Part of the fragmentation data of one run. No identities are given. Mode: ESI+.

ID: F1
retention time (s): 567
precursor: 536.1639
M/Z,Relative
73.0157,0.04
147.0433,0.13
149.0227,0.29
167.0355,0.25
221.0689,0.05
223.0480,0.09
225.0280,0.11
239.0805,0.11
281.0388,0.38
282.0400,0.11
282.2671,0.05
283.0341,0.06
299.0506,1.00
300.0514,0.28
301.0485,0.15
326.9565,0.06
341.0094,0.07
344.9677,0.19
345.9676,0.04
355.0637,0.04
359.0200,0.11
360.0214,0.05
415.0309,0.26
416.0302,0.10
417.0272,0.06
503.1038,0.04
507.2743,0.06
$$$$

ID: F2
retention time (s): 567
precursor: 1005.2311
M/Z,Relative
223.0434,0.01
225.0264,0.01
299.0501,0.01
300.0616,0.01
355.0598,0.03
356.0611,0.02
357.0626,0.02
358.0615,0.01
359.0170,0.01
360.0165,0.01
361.0220,0.01
371.0951,0.02
372.0949,0.01
373.0864,0.01
429.0829,0.01
430.0816,0.01
431.0755,0.02
432.0962,0.01
476.0009,0.01
565.0826,0.01
728.9277,0.01
730.9210,0.01
781.1765,0.01
815.5467,0.01
855.2228,0.01
1001.6641,0.01
1003.2018,0.03
1005.2296,1.00
$$$$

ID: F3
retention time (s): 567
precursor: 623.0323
M/Z,Relative
237.0642,0.16
289.9306,0.05
331.9460,0.08
351.9499,0.05
373.9575,0.04
393.9647,0.17
413.9734,0.09
415.9662,0.08
455.9825,0.12
457.9805,0.05
475.9892,0.15
477.9852,0.26
540.0047,0.79
541.0081,0.07
558.0140,0.23
559.0191,0.04
621.4476,0.11
623.0325,1.00
$$$$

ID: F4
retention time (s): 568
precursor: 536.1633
M/Z,Relative
147.0429,0.12
149.0229,0.28
150.0233,0.04
167.0351,0.27
168.0358,0.05
221.0683,0.05
223.0488,0.06
225.0276,0.07
239.0785,0.09
281.0392,0.40
282.0387,0.09
282.2698,0.06
283.0346,0.08
299.0506,1.00
300.0512,0.23
301.0490,0.16
326.9550,0.09
344.9678,0.21
345.9697,0.05
346.9675,0.04
359.0193,0.13
415.0304,0.21
416.0324,0.06
417.0301,0.06
$$$$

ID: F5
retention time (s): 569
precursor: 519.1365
M/Z,Relative
73.0164,0.04
83.0573,0.05
147.0411,0.16
149.0226,0.38
167.0341,0.32
168.0364,0.05
221.0683,0.11
223.0468,0.14
225.0289,0.40
226.0303,0.08
227.0156,0.05
281.0387,0.30
282.0399,0.06
282.2680,0.23
283.0205,0.08
299.0493,1.00
300.0524,0.32
301.0417,0.10
326.9523,0.11
342.9844,0.06
344.9674,0.31
345.9638,0.07
346.9588,0.09
359.0199,0.07
360.0182,0.04
415.0348,0.07
516.3549,0.07
517.3717,0.29
$$$$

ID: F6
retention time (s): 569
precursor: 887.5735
M/Z,Relative
167.0385,0.04
239.0782,0.06
281.0457,0.05
284.9943,0.05
297.0777,0.04
299.0424,0.07
341.0111,0.06
355.0603,0.18
356.0700,0.05
359.0205,0.09
360.0200,0.05
501.2233,0.05
534.2618,0.06
549.2402,0.11
550.2491,0.05
564.2219,0.04
578.2507,0.04
579.2658,0.05
592.2754,0.05
608.2596,0.05
609.2708,0.86
610.2730,0.53
611.2914,0.16
884.1989,0.11
885.2167,0.08
885.4846,0.40
885.6469,0.14
887.5742,1.00
$$$$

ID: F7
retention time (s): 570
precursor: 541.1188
M/Z,Relative
142.9147,0.01
147.0437,0.01
149.0216,0.02
151.0221,0.01
167.0372,0.02
169.0349,0.01
221.0672,0.01
239.0832,0.01
241.0755,0.01
264.2587,0.01
281.0397,0.01
282.0424,0.01
283.0399,0.01
283.2687,0.01
286.0019,0.01
299.0510,0.04
300.0502,0.02
301.0504,0.05
302.0418,0.01
329.9581,0.01
344.9739,0.01
346.9628,0.01
361.0160,0.01
367.1718,0.01
417.0293,0.01
499.2714,0.01
538.5086,0.01
541.1178,1.00
$$$$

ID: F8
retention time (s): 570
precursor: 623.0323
M/Z,Relative
237.0645,0.19
238.0642,0.04
243.9279,0.03
269.9230,0.04
287.9366,0.04
289.9331,0.05
331.9439,0.08
351.9503,0.05
352.9355,0.04
353.9474,0.04
391.9696,0.04
393.9654,0.17
395.9641,0.05
413.9720,0.09
415.9666,0.10
455.9832,0.16
457.9787,0.06
475.9901,0.21
477.9863,0.23
540.0031,0.84
541.0080,0.08
558.0151,0.25
621.4474,0.14
623.0331,1.00
$$$$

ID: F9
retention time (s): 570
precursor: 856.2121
M/Z,Relative
223.0471,0.06
224.0495,0.03
281.0417,0.02
284.9992,0.04
286.0002,0.03
299.0486,0.08
300.0490,0.03
301.0505,0.06
341.0082,0.03
342.0130,0.03
355.0605,0.17
356.0608,0.17
357.0603,0.24
358.0583,0.09
359.0199,0.09
360.0161,0.03
361.0182,0.07
371.0972,0.05
372.0930,0.05
373.0890,0.05
374.0939,0.03
416.0289,0.03
429.0812,0.02
430.0827,0.05
431.0798,0.04
853.1956,0.04
854.1958,0.03
856.2106,1.00
$$$$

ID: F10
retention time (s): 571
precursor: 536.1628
M/Z,Relative
147.0433,0.14
149.0225,0.46
150.0257,0.04
167.0356,0.33
168.0394,0.04
221.0685,0.07
223.0498,0.07
225.0282,0.10
239.0807,0.07
281.0397,0.32
282.0408,0.11
282.2683,0.09
283.0276,0.08
284.9968,0.08
299.0502,1.00
300.0500,0.29
301.0461,0.11
341.0092,0.04
344.9673,0.18
345.9630,0.05
346.9682,0.06
355.0641,0.11
359.0212,0.11
415.0288,0.20
416.0296,0.10
417.0273,0.09
507.2685,0.05
534.4977,0.08
$$$$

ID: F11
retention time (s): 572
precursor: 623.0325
M/Z,Relative
125.9650,0.04
237.0654,0.17
238.0662,0.06
269.9266,0.06
289.9323,0.05
309.9409,0.04
331.9460,0.09
351.9481,0.06
353.9453,0.07
373.9570,0.04
393.9636,0.19
395.9594,0.04
413.9735,0.12
415.9680,0.12
455.9796,0.16
457.9792,0.07
475.9919,0.20
477.9866,0.32
478.9874,0.06
540.0041,0.84
541.0074,0.13
558.0146,0.23
621.4501,0.12
623.0317,1.00
$$$$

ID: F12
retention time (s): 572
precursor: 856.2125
M/Z,Relative
223.0472,0.03
225.0316,0.03
284.9985,0.03
285.9955,0.06
299.0522,0.11
300.0506,0.07
301.0495,0.04
343.0041,0.04
355.0637,0.23
356.0616,0.16
357.0602,0.22
358.0577,0.09
359.0207,0.06
359.0536,0.03
360.0210,0.05
361.0193,0.06
371.0931,0.06
372.0936,0.05
373.0895,0.07
374.0915,0.05
429.0825,0.03
430.0804,0.04
431.0800,0.08
432.0795,0.03
447.1178,0.03
853.1895,0.05
854.2007,0.09
856.2125,1.00
$$$$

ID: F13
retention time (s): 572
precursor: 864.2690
M/Z,Relative
223.0488,0.35
237.0625,0.16
281.0418,0.16
284.9949,0.21
297.0718,0.18
299.0496,0.35
313.0674,0.25
341.0106,0.17
355.0609,1.00
356.0649,0.66
357.0575,0.17
359.0223,0.49
360.0181,0.15
369.0786,0.87
371.0929,0.35
372.0967,0.20
373.0335,0.17
385.1102,0.26
429.0826,0.29
443.0989,0.14
526.3522,0.15
527.3390,0.16
561.3181,0.18
583.2884,0.29
637.4788,0.49
638.4828,0.26
861.5969,0.42
862.1990,0.15
$$$$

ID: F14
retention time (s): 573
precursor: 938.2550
M/Z,Relative
149.0232,0.14
167.0345,0.10
223.0464,0.13
225.0300,0.12
237.0622,0.23
281.0421,0.09
284.9989,0.09
285.9984,0.11
297.0740,0.10
299.0541,0.21
355.0646,0.44
356.0612,0.23
357.0648,0.20
359.0244,0.28
371.0916,0.23
372.0919,0.09
415.0263,0.16
418.9884,0.08
429.0830,0.44
430.0873,0.11
431.0887,0.14
445.1057,0.10
474.9837,0.09
503.0997,0.08
563.0739,0.19
935.1614,0.10
935.6843,1.00
936.6887,0.54
$$$$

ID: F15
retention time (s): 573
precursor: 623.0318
M/Z,Relative
237.0640,0.14
238.0665,0.06
245.9239,0.04
287.9341,0.05
289.9338,0.05
331.9449,0.07
351.9515,0.06
353.9477,0.06
373.9595,0.04
393.9637,0.19
413.9699,0.11
415.9676,0.11
455.9830,0.13
457.9773,0.06
475.9908,0.18
477.9867,0.30
540.0042,0.80
541.0092,0.07
558.0169,0.26
621.4490,0.14
623.0328,1.00
$$$$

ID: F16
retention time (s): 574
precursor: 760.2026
M/Z,Relative
73.0165,0.05
207.0162,0.07
223.0475,0.52
224.0495,0.12
225.0283,0.20
266.9846,0.07
281.0390,0.16
282.0402,0.06
284.9977,0.20
297.0725,0.12
299.0503,0.54
300.0521,0.14
301.0485,0.13
341.0082,0.08
355.0616,1.00
356.0621,0.35
357.0605,0.21
359.0199,0.18
360.0194,0.06
371.0932,0.37
372.0949,0.12
373.0892,0.09
429.0818,0.21
430.0845,0.11
431.0809,0.05
445.1157,0.06
757.5589,0.10
758.5663,0.05
$$$$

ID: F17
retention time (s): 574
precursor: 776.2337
M/Z,Relative
149.0224,0.08
167.0334,0.05
184.0526,0.06
223.0482,0.32
224.0492,0.05
225.0345,0.05
281.0394,0.16
282.0421,0.07
284.9965,0.20
297.0696,0.09
299.0503,0.42
300.0495,0.09
301.0491,0.07
341.0056,0.12
355.0612,1.00
356.0627,0.31
357.0621,0.19
359.0196,0.35
360.0186,0.09
361.0213,0.09
371.0928,0.42
372.0920,0.12
373.0883,0.06
415.0330,0.06
429.0834,0.24
430.0841,0.11
431.0781,0.09
445.1142,0.08
$$$$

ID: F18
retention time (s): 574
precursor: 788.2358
M/Z,Relative
223.0483,0.18
225.0263,0.09
237.0641,0.32
266.9848,0.06
281.0372,0.13
284.9983,0.17
297.0714,0.05
299.0509,0.34
300.0503,0.12
301.0511,0.06
341.0092,0.09
355.0612,1.00
356.0614,0.27
357.0573,0.14
359.0195,0.30
360.0231,0.09
371.0924,0.37
372.0930,0.12
373.0874,0.07
429.0859,0.21
430.0813,0.13
431.0821,0.05
445.1151,0.09
784.5839,0.05
785.1851,0.10
785.5863,0.07
786.1846,0.06
788.2280,0.08
$$$$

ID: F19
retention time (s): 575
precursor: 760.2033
M/Z,Relative
73.0158,0.04
223.0481,0.49
224.0493,0.12
225.0278,0.20
266.9854,0.08
281.0389,0.20
282.0391,0.04
284.9981,0.23
285.9998,0.05
297.0701,0.12
299.0511,0.59
300.0512,0.18
301.0493,0.08
341.0082,0.06
355.0618,1.00
356.0627,0.34
357.0589,0.19
358.0596,0.05
359.0211,0.15
360.0207,0.06
371.0927,0.34
372.0941,0.12
373.0858,0.08
429.0829,0.16
430.0857,0.09
431.0816,0.08
$$$$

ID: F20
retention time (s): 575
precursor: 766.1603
M/Z,Relative
223.0471,0.06
224.0491,0.03
225.0434,0.03
226.0425,0.01
281.0390,0.01
282.0416,0.01
283.0356,0.03
284.9973,0.02
286.0012,0.01
299.0537,0.05
300.0520,0.03
301.0485,0.04
302.0510,0.03
355.0629,0.06
356.0632,0.06
357.0593,0.09
358.0595,0.05
359.0591,0.02
360.0201,0.01
361.0204,0.01
371.0934,0.02
372.0922,0.02
373.0928,0.03
430.0805,0.01
431.0795,0.01
433.0803,0.01
764.6385,0.01
766.1599,1.00
$$$$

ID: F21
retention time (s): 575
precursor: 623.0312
M/Z,Relative
237.0652,0.12
269.9249,0.05
287.9342,0.04
289.9328,0.05
331.9446,0.07
351.9510,0.05
393.9642,0.15
413.9714,0.11
415.9662,0.10
455.9831,0.12
457.9821,0.07
475.9899,0.15
477.9848,0.34
540.0042,0.90
541.0057,0.09
558.0176,0.27
619.4901,0.04
620.4953,0.07
621.4504,0.15
623.0320,1.00
$$$$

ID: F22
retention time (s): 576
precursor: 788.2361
M/Z,Relative
149.0231,0.07
167.0347,0.08
223.0478,0.21
225.0281,0.11
237.0645,0.76
238.0657,0.14
239.0733,0.06
266.9855,0.08
281.0389,0.19
284.9979,0.21
297.0712,0.08
299.0511,0.45
300.0516,0.11
301.0486,0.05
341.0091,0.15
355.0616,1.00
356.0618,0.29
357.0605,0.14
359.0202,0.40
360.0216,0.12
371.0936,0.36
372.0941,0.12
373.0827,0.06
415.0296,0.10
429.0829,0.30
430.0834,0.11
445.1139,0.09
503.1049,0.08
$$$$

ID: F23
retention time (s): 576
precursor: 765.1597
M/Z,Relative
223.0481,0.09
224.0492,0.04
225.0413,0.04
226.0275,0.01
227.0237,0.02
281.0388,0.03
282.0397,0.02
283.0365,0.02
284.9977,0.03
285.9981,0.02
286.9953,0.02
297.0710,0.02
299.0511,0.08
300.0514,0.05
301.0485,0.06
355.0616,0.11
356.0616,0.09
357.0601,0.12
358.0604,0.03
359.0203,0.02
361.0186,0.02
371.0919,0.04
372.0945,0.03
373.0912,0.04
429.0841,0.02
430.0833,0.02
431.0808,0.03
765.1597,1.00
$$$$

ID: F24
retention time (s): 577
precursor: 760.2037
M/Z,Relative
73.0155,0.04
223.0477,0.54
224.0491,0.13
225.0282,0.20
266.9864,0.06
281.0389,0.22
282.0397,0.05
284.9984,0.21
285.9973,0.05
297.0714,0.12
299.0510,0.63
300.0516,0.19
301.0501,0.09
341.0098,0.06
355.0620,1.00
356.0624,0.36
357.0602,0.20
358.0595,0.04
359.0199,0.17
360.0209,0.05
371.0931,0.33
372.0945,0.10
373.0859,0.08
429.0834,0.18
430.0837,0.08
431.0818,0.05
$$$$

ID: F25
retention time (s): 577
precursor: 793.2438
M/Z,Relative
149.0231,0.09
167.0352,0.08
223.0477,0.18
225.0278,0.11
237.0646,0.80
238.0657,0.21
239.0657,0.10
266.9851,0.07
281.0386,0.18
284.9980,0.22
299.0507,0.51
300.0513,0.15
301.0492,0.09
341.0091,0.15
355.0617,1.00
356.0627,0.40
357.0600,0.26
359.0206,0.46
360.0214,0.17
361.0191,0.11
371.0939,0.32
372.0944,0.12
373.0883,0.09
415.0310,0.09
429.0834,0.28
430.0835,0.13
431.0822,0.10
445.1149,0.09
$$$$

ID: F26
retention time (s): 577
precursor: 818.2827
M/Z,Relative
149.0233,0.13
163.0403,0.24
167.0353,0.11
181.0518,0.22
221.0687,0.07
225.0272,0.18
237.0642,1.00
238.0666,0.36
239.0668,0.34
240.0800,0.08
281.0405,0.09
282.0365,0.09
299.0455,0.26
300.0509,0.10
311.0877,0.28
312.0909,0.19
313.0857,0.07
341.0133,0.08
355.0604,0.38
356.0648,0.10
357.0576,0.12
359.0208,0.20
373.0676,0.12
429.0842,0.08
430.0826,0.08
467.0948,0.13
541.1200,0.18
542.1185,0.10
$$$$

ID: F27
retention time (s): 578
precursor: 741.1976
M/Z,Relative
73.0160,0.06
147.0436,0.11
149.0231,0.34
167.0351,0.27
221.0689,0.14
225.0271,0.19
239.0803,0.28
240.0806,0.06
281.0385,0.39
282.0395,0.11
284.9980,0.11
299.0503,1.00
300.0515,0.29
301.0491,0.16
341.0086,0.23
342.0088,0.07
344.9681,0.16
355.0610,0.25
356.0627,0.08
359.0202,0.52
360.0204,0.20
361.0186,0.09
415.0306,0.32
416.0306,0.13
417.0289,0.07
429.0828,0.14
430.0841,0.06
503.1028,0.08
$$$$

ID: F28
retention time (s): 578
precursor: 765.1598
M/Z,Relative
147.0464,0.01
223.0477,0.08
224.0465,0.04
225.0365,0.04
226.0289,0.01
281.0404,0.02
282.0412,0.02
283.0356,0.03
284.9989,0.03
285.9969,0.01
286.9944,0.03
297.0697,0.02
299.0516,0.09
300.0518,0.03
301.0498,0.03
302.0460,0.02
355.0605,0.07
356.0629,0.07
357.0611,0.10
358.0550,0.03
359.0221,0.01
361.0206,0.02
371.0957,0.02
372.0964,0.02
373.0911,0.03
429.0774,0.02
431.0787,0.02
765.1590,1.00
$$$$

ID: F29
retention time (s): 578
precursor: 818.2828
M/Z,Relative
149.0212,0.07
163.0404,0.15
167.0352,0.08
181.0520,0.16
190.0513,0.07
221.0678,0.10
225.0277,0.14
237.0644,1.00
238.0643,0.35
239.0727,0.25
240.0800,0.11
241.0758,0.05
281.0396,0.10
299.0498,0.25
300.0495,0.09
311.0874,0.29
312.0880,0.16
313.0848,0.10
355.0604,0.21
356.0626,0.13
357.0597,0.10
359.0197,0.14
360.0237,0.06
373.0675,0.09
429.0827,0.08
430.0865,0.07
467.0982,0.07
541.1202,0.11
$$$$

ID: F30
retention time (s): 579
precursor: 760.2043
M/Z,Relative
149.0216,0.09
167.0351,0.08
221.0701,0.07
223.0482,0.68
224.0475,0.13
225.0273,0.29
239.0808,0.13
266.9878,0.14
281.0392,0.30
282.0399,0.08
284.9970,0.33
297.0700,0.12
299.0505,0.91
300.0504,0.19
301.0493,0.12
341.0070,0.10
355.0623,1.00
356.0638,0.34
357.0588,0.18
359.0183,0.27
360.0225,0.10
361.0208,0.12
371.0916,0.25
372.0920,0.10
373.0916,0.08
415.0305,0.11
416.0315,0.07
429.0811,0.22
$$$$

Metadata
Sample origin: Cyanobacteria
Instrument: maXis
Sample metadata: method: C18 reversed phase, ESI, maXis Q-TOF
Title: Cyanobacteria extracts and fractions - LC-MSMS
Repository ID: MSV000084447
